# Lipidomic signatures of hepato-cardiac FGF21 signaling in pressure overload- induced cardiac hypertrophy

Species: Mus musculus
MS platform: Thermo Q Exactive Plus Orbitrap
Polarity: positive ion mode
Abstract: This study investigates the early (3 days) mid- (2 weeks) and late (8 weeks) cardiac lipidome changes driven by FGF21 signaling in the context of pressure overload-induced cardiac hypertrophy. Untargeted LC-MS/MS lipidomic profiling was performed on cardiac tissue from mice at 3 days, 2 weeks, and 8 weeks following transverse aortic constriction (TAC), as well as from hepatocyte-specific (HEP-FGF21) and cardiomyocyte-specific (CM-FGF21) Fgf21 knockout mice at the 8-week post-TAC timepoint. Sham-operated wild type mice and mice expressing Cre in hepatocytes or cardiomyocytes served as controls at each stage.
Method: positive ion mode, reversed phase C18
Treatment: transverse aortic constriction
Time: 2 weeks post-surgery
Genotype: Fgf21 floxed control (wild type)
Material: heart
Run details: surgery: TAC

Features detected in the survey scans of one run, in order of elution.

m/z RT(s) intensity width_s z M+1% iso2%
684.556 468 1.0e5 31 - - -
860.615 469 1.7e6 14 1 56 22
843.584 469 6.6e5 14 1 56 -
802.573 469 3.3e5 12 - - -
860.594 469 2.2e5 13 - - -
754.538 469 1.4e5 9 - - -
195.122 469 1.3e5 21 - - -
627.534 471 7.7e5 14 1 53 -
171.149 471 6.6e5 124 - - -
826.556 471 4.0e5 16 1 56 -
717.563 471 2.6e5 14 - - -
415.211 471 2.0e5 41 - - -
338.341 471 1.9e5 58 - - -
637.485 471 1.8e5 7 - - -
771.575 471 1.7e5 7 - - -
712.528 471 1.6e5 11 - - -
482.404 471 1.3e5 33 - - -
864.574 471 1.1e5 17 - - -
327.007 471 1.0e5 16 - - -
334.185 471 1.0e5 34 - - -
282.278 471 8.0e4 50 - - -
155.106 471 8.0e4 17 - - -
637.519 472 5.7e5 8 1 53 -
865.642 472 2.7e5 9 - - -
354.284 472 2.6e5 70 - - -
371.315 472 1.9e5 82 - - -
286.310 472 1.3e5 45 - - -
802.081 472 1.3e5 12 - - -
230.247 472 1.2e5 31 - - -
706.536 472 9.4e4 9 - - -
330.263 472 8.8e4 26 - - -
1458.050 472 7.7e4 7 - - -
252.159 472 7.5e4 24 - - -
300.144 472 7.5e4 29 - - -
416.248 472 7.3e4 50 - - -
168.102 472 7.2e4 26 - - -
536.504 472 7.0e4 7 - - -
601.519 474 9.0e5 10 1 30 -
1484.066 474 6.7e5 7 1 120 49
854.636 474 4.6e5 15 1 48 -
801.079 474 3.0e5 11 2 64 -
829.640 474 2.7e5 10 - - -
419.315 474 1.5e5 50 - - -
172.189 474 8.9e4 31 - - -
452.394 474 8.4e4 34 - - -
633.524 476 1.0e6 11 1 48 11
274.273 476 2.7e5 32 - - -
630.509 476 2.7e5 7 - - -
390.276 476 2.4e5 11 - - -
757.558 476 1.4e5 12 - - -
788.559 476 1.1e5 9 - - -
526.431 476 1.1e5 33 - - -
297.242 476 1.1e5 20 - - -
432.295 476 8.1e4 21 - - -
861.647 478 1.3e6 12 1 57 -
875.662 478 6.6e5 12 1 69 19
756.531 478 2.7e5 13 1 58 -
534.723 478 2.3e5 13 3 54 -
344.227 478 1.9e5 37 - - -
875.643 478 1.3e5 8 - - -
862.629 478 1.2e5 6 - - -
653.550 478 1.1e5 15 - - -
302.305 478 1.1e5 31 - - -
840.621 478 1.0e5 14 - - -
339.289 478 8.6e4 22 - - -
193.760 478 8.5e4 7 - - -
430.388 478 8.2e4 23 - - -
336.201 478 7.7e4 22 - - -
788.614 478 7.4e4 14 - - -
341.304 478 7.0e4 29 - - -
838.559 480 1.2e6 22 1 58 15
740.603 480 4.0e5 12 1 55 -
818.565 480 2.7e5 7 - - -
745.615 480 1.4e5 5 - - -
167.118 480 1.1e5 28 - - -
328.196 480 9.5e4 25 - - -
642.546 480 8.3e4 10 - - -
162.127 480 7.1e4 18 - - -
369.428 480 7.1e4 19 - - -
814.558 481 1.9e6 19 1 50 12
796.525 481 1.4e6 10 1 47 15
736.528 481 5.1e5 10 1 38 -
844.619 481 2.4e5 14 - - -
868.654 481 2.2e5 9 - - -
816.620 481 2.1e5 19 - - -
178.159 481 1.3e5 64 - - -
240.243 481 1.3e5 32 - - -
831.459 481 1.1e5 7 - - -
418.279 481 8.6e4 25 - - -
648.497 481 7.3e4 7 - - -
502.315 482 1.6e5 28 - - -
424.362 482 1.2e5 60 - - -
678.507 482 1.0e5 6 - - -
184.181 482 1.0e5 26 - - -
183.101 482 9.9e4 50 - - -
374.253 482 9.5e4 19 - - -
726.535 482 8.3e4 7 - - -
364.232 482 7.9e4 21 - - -
229.227 482 7.3e4 23 - - -
224.128 483 1.5e6 26 1 13 -
194.117 483 4.7e5 32 - - -
1209.783 483 1.7e5 9 1 81 -
617.550 483 1.4e5 12 1 38 -
305.302 483 1.3e5 42 - - -
242.284 483 1.1e5 31 - - -
222.112 483 1.1e5 60 - - -
866.636 483 1.0e5 7 - - -
394.352 483 9.6e4 26 - - -
226.180 483 9.2e4 32 - - -
741.528 483 8.7e4 17 - - -
404.264 483 8.3e4 17 - - -
374.341 483 7.2e4 19 - - -
880.654 484 1.9e5 8 - - -
513.842 484 1.3e5 16 - - -
376.232 484 7.6e4 17 - - -
186.058 485 5.0e5 33 - - -
609.524 485 1.2e5 10 1 53 -
156.138 485 9.3e4 26 - - -
181.122 485 8.1e4 14 - - -
1490.096 485 8.0e4 7 1 102 -
344.243 485 7.8e4 26 - - -
214.227 485 7.4e4 17 - - -
591.534 486 1.0e6 13 1 42 8
169.170 486 7.0e5 16 - - -
780.575 486 4.9e5 12 1 48 -
388.269 486 9.6e4 22 - - -
176.128 486 9.3e4 25 - - -
516.331 486 8.9e4 28 - - -
184.985 486 8.6e4 28 - - -
211.132 486 8.2e4 26 - - -
837.648 486 8.2e4 9 - - -
462.305 486 7.2e4 14 - - -
272.185 486 7.1e4 23 - - -
167.154 487 7.7e5 30 1 12 -
754.539 487 5.2e5 10 - - -
719.606 487 4.9e5 11 1 41 11
848.615 487 4.6e5 13 1 46 -
805.642 487 3.2e5 12 1 43 -
706.541 487 3.2e5 10 1 54 -
826.644 487 2.4e5 10 1 41 -
1484.141 487 2.3e5 9 1 82 55
1492.109 487 1.5e5 8 1 85 -
180.138 487 1.3e5 23 - - -
358.258 487 8.1e4 13 - - -
867.658 487 7.9e4 9 - - -
179.106 487 7.9e4 28 - - -
446.311 487 7.8e4 16 - - -
864.622 487 7.7e4 13 - - -
474.284 487 7.5e4 25 - - -
800.628 489 3.8e5 12 1 62 -
458.375 489 2.6e5 8 1 24 31
368.424 489 2.1e5 56 - - -
162.076 489 2.0e5 34 - - -
178.122 489 1.6e5 57 - - -
389.396 489 1.2e5 54 - - -
346.222 489 1.2e5 16 - - -
486.355 489 1.0e5 53 - - -
362.216 489 9.0e4 29 - - -
360.237 489 8.8e4 23 - - -
320.206 489 8.3e4 28 - - -
372.222 489 8.3e4 31 - - -
270.315 489 7.0e4 28 - - -
348.237 489 7.0e4 18 - - -
632.525 490 6.3e5 8 - - -
764.557 490 5.4e5 13 1 47 -
222.148 490 9.7e4 48 - - -
332.206 490 8.1e4 19 - - -
704.560 490 7.6e4 16 - - -
302.195 490 7.5e4 25 - - -
171.138 490 7.1e4 30 - - -
424.487 491 1.9e5 65 - - -
158.154 491 1.6e5 68 - - -
195.122 491 1.5e5 23 - - -
290.268 491 1.1e5 57 - - -
656.525 491 1.0e5 11 - - -
170.173 491 9.0e4 26 - - -
196.133 491 8.4e4 28 - - -
274.164 491 7.2e4 26 - - -
432.280 491 7.2e4 31 - - -
361.365 493 8.8e5 75 - - -
171.185 493 7.2e5 45 - - -
164.143 493 4.0e5 38 - - -
830.638 493 3.6e5 9 1 51 -
388.393 493 3.6e5 40 - - -
788.520 493 3.5e5 14 1 47 -
852.657 493 3.0e5 8 1 57 -
921.668 493 1.7e5 9 1 45 -
853.641 493 1.5e5 13 - - -
893.636 493 1.2e5 9 - - -
817.624 493 1.0e5 14 - - -
838.621 493 1.0e5 5 - - -
935.684 493 1.0e5 9 1 63 -
826.573 493 9.8e4 6 - - -
889.662 493 8.8e4 8 1 47 -
828.551 493 8.4e4 14 - - -
406.279 493 8.2e4 15 - - -
879.621 493 8.1e4 6 - - -
625.519 494 1.8e5 16 - - -
770.561 494 1.2e5 8 - - -
933.625 494 1.1e5 7 - - -
